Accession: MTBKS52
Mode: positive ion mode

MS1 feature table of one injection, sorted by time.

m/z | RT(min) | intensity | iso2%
107.075 | 9.69 | 5.1e0 | -
186.968 | 9.70 | 3.0e1 | -
102.130 | 9.70 | 3.6e0 | -
184.997 | 9.71 | 1.4e1 | -
172.002 | 9.72 | 1.0e1 | -
201.012 | 9.73 | 3.1e1 | -
142.970 | 9.74 | 8.1e0 | -
258.907 | 9.75 | 8.7e0 | -
101.068 | 9.75 | 6.1e0 | -
130.006 | 9.76 | 5.1e0 | -
110.523 | 9.77 | 7.8e0 | -
127.973 | 9.77 | 4.1e0 | -
138.964 | 9.77 | 4.1e0 | -
112.523 | 9.78 | 1.3e1 | -
169.980 | 9.78 | 1.2e1 | -
154.999 | 9.79 | 3.7e1 | -
139.991 | 9.79 | 3.0e1 | -
183.082 | 9.79 | 1.2e1 | -
112.965 | 9.82 | 7.7e0 | -
130.015 | 9.83 | 9.1e0 | -
101.512 | 9.83 | 7.2e0 | -
185.991 | 9.83 | 1.7e1 | -
100.015 | 9.83 | 8.0e0 | -
101.012 | 9.84 | 6.1e0 | -
102.035 | 9.84 | 4.8e0 | -
102.510 | 9.84 | 4.1e0 | -
110.984 | 9.84 | 4.1e0 | -
159.968 | 9.85 | 9.1e0 | -
111.990 | 9.86 | 1.8e1 | -
112.523 | 9.89 | 1.0e1 | -
149.961 | 9.89 | 1.0e1 | -
303.894 | 9.90 | 9.1e0 | -
184.988 | 9.91 | 1.6e1 | -
100.512 | 9.92 | 2.6e1 | -
102.130 | 9.92 | 6.1e0 | -
182.991 | 9.93 | 3.0e1 | -
153.986 | 9.93 | 6.1e0 | -
155.003 | 9.94 | 3.4e1 | -
130.974 | 9.94 | 2.8e1 | -
142.970 | 9.94 | 1.2e1 | -
